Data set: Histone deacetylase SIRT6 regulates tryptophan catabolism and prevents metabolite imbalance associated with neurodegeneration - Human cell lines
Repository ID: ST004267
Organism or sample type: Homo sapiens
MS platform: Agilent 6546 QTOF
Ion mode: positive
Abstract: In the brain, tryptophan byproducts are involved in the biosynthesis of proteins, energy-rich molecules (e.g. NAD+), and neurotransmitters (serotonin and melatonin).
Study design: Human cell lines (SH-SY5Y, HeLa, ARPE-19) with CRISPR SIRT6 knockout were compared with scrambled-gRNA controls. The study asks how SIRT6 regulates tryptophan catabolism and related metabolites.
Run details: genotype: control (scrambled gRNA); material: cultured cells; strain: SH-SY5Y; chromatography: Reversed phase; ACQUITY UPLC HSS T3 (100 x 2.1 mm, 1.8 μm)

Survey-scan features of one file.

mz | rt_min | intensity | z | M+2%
214.089 | 11.77 | 1.2e5 | 1 | -
657.233 | 11.96 | 1.8e5 | 1 | -
309.130 | 11.98 | 2.5e5 | 1 | -
172.169 | 12.04 | 4.0e5 | 1 | -
258.278 | 12.21 | 2.1e5 | 1 | -
304.299 | 12.25 | 2.8e5 | 1 | -
245.078 | 12.25 | 1.2e5 | - | -
223.096 | 12.25 | 1.2e5 | - | -
398.241 | 12.44 | 2.8e6 | 1 | 4
421.317 | 12.44 | 2.3e6 | 1 | 4
393.285 | 12.44 | 2.0e6 | 1 | 4
376.259 | 12.44 | 5.8e5 | 1 | -
773.491 | 12.44 | 3.6e5 | - | -
414.214 | 12.44 | 2.0e5 | 1 | -
186.185 | 12.69 | 1.8e5 | - | -
242.284 | 12.69 | 1.5e5 | 1 | -
288.253 | 12.69 | 1.3e5 | 1 | -
310.235 | 12.69 | 1.3e5 | 1 | -
91.504 | 12.71 | 2.8e5 | - | -
209.190 | 12.73 | 6.5e5 | 1 | -
191.179 | 12.73 | 2.0e5 | 1 | -
153.127 | 12.73 | 1.1e5 | 1 | -
329.229 | 12.77 | 1.5e5 | 1 | -
285.203 | 12.77 | 1.4e5 | - | -
111.020 | 12.79 | 1.9e5 | - | -
90.507 | 12.82 | 6.9e5 | - | -
332.330 | 12.96 | 1.5e5 | 1 | -
184.985 | 12.98 | 1.5e5 | - | -
64.034 | 13.02 | 2.3e5 | - | -
284.331 | 13.09 | 8.3e5 | 1 | 2
249.182 | 13.09 | 1.1e5 | 1 | -
337.234 | 13.15 | 1.2e5 | 1 | -
65.019 | 13.28 | 1.8e5 | - | -
214.216 | 13.38 | 1.8e5 | 1 | -
299.182 | 13.44 | 1.5e5 | 1 | -
140.068 | 13.48 | 4.3e5 | 1 | -
200.200 | 13.57 | 1.4e5 | 1 | -
64.016 | 13.59 | 7.6e6 | - | -
64.026 | 13.63 | 3.9e5 | - | -
312.362 | 13.76 | 5.1e5 | 1 | 3
347.124 | 13.80 | 2.4e5 | 1 | -
370.200 | 13.80 | 2.1e5 | 1 | -
313.234 | 13.92 | 2.1e5 | 1 | 3
105.042 | 14.01 | 1.8e5 | - | -
243.135 | 14.07 | 2.0e5 | 1 | -
266.211 | 14.07 | 1.4e5 | 1 | -
790.557 | 14.09 | 1.5e5 | 1 | -
235.169 | 14.15 | 1.4e5 | - | -
322.237 | 14.28 | 1.8e5 | - | -
269.208 | 14.40 | 1.4e5 | 1 | -
219.174 | 14.53 | 1.7e5 | 1 | -
281.172 | 14.57 | 2.0e6 | 1 | 2
259.190 | 14.57 | 5.4e5 | 1 | -
304.248 | 14.57 | 3.4e5 | 1 | -
60.044 | 14.67 | 3.8e5 | 1 | -
144.982 | 14.72 | 3.6e5 | - | -
124.087 | 14.72 | 1.7e5 | - | -
301.140 | 14.74 | 3.1e5 | 1 | 3
279.158 | 14.74 | 1.6e5 | 1 | -
146.980 | 14.74 | 1.6e5 | - | -
324.216 | 14.74 | 1.5e5 | 1 | -
90.976 | 14.82 | 1.8e5 | - | -
256.263 | 14.86 | 1.3e5 | 1 | -
270.242 | 14.88 | 4.6e5 | 1 | 2
425.214 | 15.32 | 5.7e5 | 1 | 4
448.289 | 15.32 | 3.2e5 | 1 | -
644.493 | 15.49 | 1.6e5 | 1 | 10
649.448 | 15.49 | 1.3e5 | 1 | 9
605.422 | 15.53 | 2.1e5 | 1 | 8
600.467 | 15.55 | 2.7e5 | 1 | 8
556.440 | 15.59 | 3.9e5 | 1 | 7
561.396 | 15.59 | 3.3e5 | 1 | 7
540.445 | 15.61 | 1.3e5 | 1 | 9
512.415 | 15.63 | 5.4e5 | 1 | 6
517.370 | 15.63 | 4.8e5 | 1 | 5
473.344 | 15.66 | 7.4e5 | 1 | 5
468.388 | 15.66 | 5.2e5 | 1 | 5
496.419 | 15.66 | 2.3e5 | 1 | 6
429.318 | 15.70 | 1.1e6 | 1 | 5
385.292 | 15.70 | 7.2e5 | 1 | 4
408.367 | 15.70 | 3.8e5 | 1 | 5
424.362 | 15.70 | 3.6e5 | 1 | 4
380.336 | 15.70 | 2.9e5 | 1 | 4
364.341 | 15.70 | 2.6e5 | 1 | -
452.393 | 15.70 | 2.4e5 | 1 | -
685.434 | 15.76 | 3.2e5 | 1 | 12
341.265 | 15.89 | 5.1e5 | 1 | 3
297.239 | 15.89 | 3.6e5 | 1 | -
702.534 | 16.09 | 1.3e5 | 1 | 12
658.508 | 16.16 | 2.3e5 | 1 | 9
663.463 | 16.16 | 1.8e5 | 1 | 10
615.485 | 16.20 | 1.3e5 | - | -
417.297 | 16.22 | 5.5e5 | 1 | 4
373.270 | 16.22 | 4.2e5 | 1 | 5
440.372 | 16.22 | 3.2e5 | 1 | 6
461.322 | 16.22 | 1.7e5 | 1 | 7
412.341 | 16.22 | 1.4e5 | 1 | 6
526.430 | 16.26 | 7.2e5 | 1 | 6
482.404 | 16.28 | 7.2e5 | 1 | -
422.383 | 16.30 | 5.8e5 | 1 | 4
